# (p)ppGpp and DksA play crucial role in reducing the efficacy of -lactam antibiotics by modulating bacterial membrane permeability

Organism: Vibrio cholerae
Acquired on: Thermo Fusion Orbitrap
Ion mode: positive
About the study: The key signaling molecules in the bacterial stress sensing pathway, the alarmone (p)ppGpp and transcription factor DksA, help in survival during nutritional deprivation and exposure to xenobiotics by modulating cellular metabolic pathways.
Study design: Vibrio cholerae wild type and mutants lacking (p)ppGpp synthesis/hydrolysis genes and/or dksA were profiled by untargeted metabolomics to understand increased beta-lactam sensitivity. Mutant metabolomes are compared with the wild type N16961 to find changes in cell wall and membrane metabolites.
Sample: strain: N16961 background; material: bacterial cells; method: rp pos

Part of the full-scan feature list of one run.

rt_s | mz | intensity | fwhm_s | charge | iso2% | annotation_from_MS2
664 | 378.2895 | 8.9e4 | 7 | - | - |
664 | 435.3061 | 7.8e4 | 7 | - | - |
664 | 695.4858 | 5.7e4 | 27 | 1 | - |
664 | 219.1743 | 5.3e4 | 9 | - | - |
664 | 583.4417 | 5.1e4 | 9 | - | - |
664 | 895.7030 | 4.8e4 | 7 | 1 | - |
665 | 359.3157 | 6.3e6 | 9 | 1 | 2 | MG 18:0, C21H42O4 [M+H]+
665 | 537.3947 | 9.0e5 | 13 | 1 | 5 |
665 | 443.2680 | 5.8e5 | 9 | 1 | 3 |
665 | 704.5224 | 4.3e5 | 30 | 1 | 9 | PE 33:1, C38H74NO8P [M+H]+
665 | 459.2403 | 2.5e5 | 9 | 1 | 29 |
665 | 642.6031 | 1.4e5 | 9 | 1 | - |
665 | 267.2683 | 8.1e4 | 9 | - | - |
667 | 338.3419 | 7.1e6 | 9 | 1 | 3 |
667 | 532.4394 | 4.1e5 | 32 | - | - |
667 | 515.4129 | 3.3e5 | 30 | 1 | 6 |
667 | 718.6317 | 3.3e5 | 7 | 1 | - |
667 | 547.4721 | 2.4e5 | 27 | 1 | 7 | C35H63O4+
667 | 640.6238 | 1.3e5 | 18 | 1 | 12 |
667 | 675.6762 | 1.3e5 | 5 | - | - |
667 | 719.4863 | 1.2e5 | 20 | 1 | - |
667 | 416.3558 | 1.1e5 | 9 | 1 | - |
667 | 749.5335 | 8.1e4 | 32 | 1 | - |
669 | 284.2948 | 1.6e6 | 18 | 1 | 1 | C18H38NO+
669 | 360.3238 | 5.8e5 | 5 | 1 | - |
669 | 769.4990 | 1.7e5 | 45 | 1 | - | C40H75O10P [M+Na]+
669 | 741.4675 | 1.0e5 | 27 | 1 | - |
669 | 736.5121 | 7.8e4 | 30 | - | - |
669 | 341.2662 | 7.0e4 | 7 | - | - |
671 | 385.2925 | 7.2e4 | 9 | - | - |
673 | 480.3087 | 5.5e6 | 7 | 1 | 4 | LPE 18:1, C23H46NO7P [M+H]+
673 | 484.4725 | 2.5e6 | 9 | 1 | 5 | C30H62NO3+
673 | 502.2904 | 2.7e5 | 5 | - | - | LPE 18:1, C23H46NO7P [M+Na]+
673 | 658.4418 | 9.5e4 | 13 | 1 | - |
674 | 636.4599 | 2.0e6 | 14 | 1 | 8 | PE 28:0, C33H66NO8P [M+H]+
674 | 660.4597 | 5.8e5 | 11 | 1 | - | PE 30:2, C35H66NO8P [M+H]+
674 | 575.5034 | 3.1e5 | 59 | 1 | - |
674 | 344.3159 | 1.8e5 | 7 | - | - |
674 | 337.7072 | 7.5e4 | 14 | 2 | - |
676 | 494.5660 | 8.4e5 | 18 | 1 | 6 |
676 | 485.2874 | 2.2e5 | 7 | 1 | - |
676 | 467.2768 | 1.8e5 | 7 | 1 | - |
676 | 507.2693 | 1.3e5 | 7 | 1 | - |
676 | 764.5434 | 1.3e5 | 46 | 1 | - | PG 34:2, C40H75O10P [M+NH4]+
676 | 339.2506 | 1.1e5 | 5 | - | - |
676 | 678.4701 | 6.9e4 | 13 | 1 | - |
676 | 521.4564 | 5.5e4 | 38 | - | - |
676 | 393.2401 | 5.2e4 | 7 | - | - |
676 | 449.2662 | 4.8e4 | 7 | - | - |
678 | 584.5613 | 1.1e5 | 13 | 1 | - |
678 | 702.5361 | 5.1e4 | 11 | - | - |
680 | 596.5978 | 3.6e6 | 20 | 1 | 9 | C38H78NO3+
680 | 526.4315 | 2.8e5 | 11 | 1 | - |
680 | 443.3344 | 2.7e5 | 11 | 1 | - |
680 | 482.4052 | 2.6e5 | 11 | 1 | - | C25H56NO7+
680 | 570.4577 | 2.1e5 | 11 | 1 | - | C29H64NO9+
680 | 438.3790 | 1.8e5 | 11 | 1 | - |
680 | 531.3869 | 1.8e5 | 12 | 1 | - |
680 | 614.4839 | 1.4e5 | 11 | 1 | - |
680 | 575.4131 | 1.3e5 | 11 | 1 | - |
680 | 399.3082 | 1.1e5 | 11 | 1 | - |
680 | 658.5101 | 8.0e4 | 11 | 1 | - |
680 | 619.4392 | 7.8e4 | 11 | 1 | - |
680 | 394.3529 | 7.6e4 | 7 | 1 | - |
680 | 421.3525 | 7.1e4 | 9 | 1 | - |
680 | 377.3263 | 6.8e4 | 7 | - | - |
681 | 487.3607 | 2.2e5 | 11 | 1 | - |
681 | 300.2898 | 2.2e5 | 7 | - | - | Palmitoylethanolamide, C18H37NO2 [M+H]+
681 | 465.3787 | 1.0e5 | 11 | 1 | - |
681 | 509.4049 | 8.2e4 | 9 | 1 | - |
681 | 427.3896 | 6.2e4 | 5 | - | - |
681 | 291.1956 | 6.0e4 | 9 | - | - |
681 | 553.4310 | 5.3e4 | 9 | 1 | - |
683 | 540.5352 | 5.9e6 | 14 | 1 | 7 | C34H70NO3+
685 | 662.4756 | 1.4e6 | 16 | 1 | 6 |
685 | 256.2635 | 3.1e5 | 7 | - | - |
685 | 356.3524 | 1.4e5 | 9 | 1 | - | C22H46NO2+
685 | 706.5019 | 1.2e5 | 12 | 1 | 7 |
685 | 732.5172 | 8.9e4 | 16 | 1 | 11 |
685 | 622.6132 | 7.2e4 | 43 | 1 | - |
685 | 582.5822 | 5.1e4 | 16 | 1 | - |
687 | 670.4676 | 1.2e5 | 11 | 1 | 11 |
687 | 405.3211 | 9.7e4 | 7 | - | - |
687 | 493.2924 | 7.7e4 | 9 | 1 | - |
689 | 353.2663 | 2.3e6 | 7 | 1 | - |
689 | 313.2737 | 1.2e6 | 7 | 1 | - | C19H37O3+
689 | 427.3030 | 5.4e5 | 7 | 1 | - |
689 | 331.2843 | 4.0e5 | 7 | - | - |
689 | 415.2367 | 2.5e5 | 7 | - | - |
689 | 387.3105 | 2.4e5 | 7 | 1 | - |
689 | 494.3241 | 1.7e5 | 7 | 1 | - |
689 | 422.3476 | 1.6e5 | 7 | - | - | C22H48NO6+
689 | 511.3030 | 1.0e5 | 9 | 1 | - |
689 | 399.2592 | 9.1e4 | 7 | - | - |
689 | 431.2091 | 7.0e4 | 5 | - | - |
689 | 543.3785 | 6.6e4 | 5 | - | - |
689 | 533.2850 | 5.2e4 | 9 | - | - |
690 | 336.3261 | 6.6e4 | 7 | - | - |
692 | 259.2057 | 1.7e5 | 14 | 1 | - | C18H27O+
692 | 625.5514 | 1.0e5 | 16 | 1 | - |
